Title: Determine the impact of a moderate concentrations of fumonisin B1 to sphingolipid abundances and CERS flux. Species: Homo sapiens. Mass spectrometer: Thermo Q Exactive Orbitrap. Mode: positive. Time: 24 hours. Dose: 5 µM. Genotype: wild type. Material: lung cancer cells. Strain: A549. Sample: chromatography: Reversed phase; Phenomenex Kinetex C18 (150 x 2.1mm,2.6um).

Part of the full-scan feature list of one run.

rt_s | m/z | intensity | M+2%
712 | 1522.115 | 8.3e5 | -
712 | 814.573 | 7.8e5 | -
712 | 1518.080 | 6.1e5 | -
712 | 1558.121 | 1.7e6 | 75
712 | 1480.071 | 1.1e6 | -
712 | 1443.099 | 1.0e6 | -
712 | 1442.095 | 6.9e5 | -
712 | 844.605 | 5.2e5 | -
712 | 1467.061 | 3.7e5 | -
713 | 1496.105 | 1.4e6 | 71
713 | 1490.057 | 1.2e6 | -
713 | 361.273 | 1.1e6 | -
713 | 613.519 | 1.1e6 | -
713 | 1456.073 | 7.4e5 | -
713 | 1470.032 | 7.0e5 | -
713 | 847.617 | 5.9e5 | -
713 | 364.261 | 1.8e6 | -
713 | 1503.157 | 1.8e6 | -
713 | 484.282 | 1.1e6 | -
713 | 757.622 | 9.8e5 | -
713 | 1576.170 | 6.9e5 | -
714 | 1425.052 | 9.6e5 | -
714 | 1424.046 | 6.0e5 | -
714 | 1434.090 | 4.6e5 | -
714 | 1492.119 | 1.7e6 | -
714 | 2208.627 | 1.4e6 | -
714 | 1506.089 | 1.3e6 | -
714 | 1265.846 | 9.6e5 | -
715 | 1543.587 | 7.0e5 | -
715 | 1331.157 | 1.1e6 | -
715 | 760.866 | 9.7e5 | -
715 | 535.558 | 8.0e5 | -
716 | 1900.457 | 1.9e6 | -
716 | 772.077 | 1.8e6 | -
716 | 552.561 | 1.8e6 | -
716 | 1151.365 | 1.6e6 | -
716 | 1881.925 | 1.1e6 | -
716 | 1513.629 | 9.8e5 | -
716 | 1467.156 | 5.8e5 | -
716 | 1531.656 | 1.9e6 | -
716 | 2279.741 | 1.2e6 | -
716 | 1584.185 | 9.7e5 | -
717 | 1541.862 | 1.2e6 | -
717 | 1579.187 | 9.8e5 | -
717 | 781.558 | 1.1e6 | -
718 | 1442.059 | 1.9e6 | -
718 | 771.575 | 1.4e6 | -
718 | 585.524 | 1.4e6 | -
718 | 1532.658 | 1.3e6 | -
718 | 1527.119 | 8.7e5 | -
718 | 712.528 | 8.0e5 | -
718 | 1492.073 | 4.9e5 | -
719 | 691.598 | 1.2e6 | -
719 | 1437.073 | 1.8e6 | 57
719 | 1436.071 | 1.2e6 | -
720 | 1500.080 | 2.0e6 | 54
720 | 1483.136 | 1.3e6 | -
720 | 1578.183 | 9.1e5 | -
720 | 884.617 | 7.1e5 | -
720 | 723.494 | 6.6e5 | -
720 | 1476.073 | 1.0e6 | -
720 | 783.638 | 7.6e5 | -
720 | 569.300 | 7.6e5 | -
720 | 737.580 | 6.1e5 | -
720 | 586.528 | 5.5e5 | -
721 | 910.633 | 1.4e6 | -
721 | 1564.656 | 1.2e6 | -
721 | 1555.594 | 1.1e6 | -
721 | 817.592 | 8.2e5 | -
721 | 1146.327 | 7.1e5 | -
721 | 660.309 | 6.0e5 | -
721 | 780.590 | 1.9e6 | -
721 | 688.528 | 1.7e6 | -
721 | 848.617 | 1.4e6 | -
721 | 314.305 | 4.7e5 | -
722 | 812.274 | 9.3e5 | -
722 | 856.582 | 1.5e6 | -
722 | 1524.136 | 1.2e6 | 42
722 | 1557.199 | 8.4e5 | -
722 | 1499.121 | 6.8e5 | -
722 | 540.536 | 4.7e5 | -
723 | 754.567 | 1.5e6 | -
723 | 753.564 | 1.4e6 | -
723 | 1552.129 | 1.3e6 | -
723 | 849.620 | 8.4e5 | -
723 | 911.636 | 7.9e5 | -
723 | 1462.085 | 1.9e6 | 82
723 | 1561.142 | 9.7e5 | -
723 | 1519.191 | 5.1e5 | -
724 | 547.400 | 7.6e5 | -
724 | 1466.047 | 6.1e5 | -
724 | 633.618 | 5.6e5 | -
724 | 620.566 | 1.8e6 | -
724 | 756.590 | 1.3e6 | -
724 | 1564.166 | 4.7e5 | -
724 | 703.575 | 4.6e5 | -
725 | 762.544 | 1.7e6 | -
725 | 1940.430 | 5.3e5 | -
725 | 922.786 | 4.4e5 | -
725 | 742.539 | 3.7e5 | -
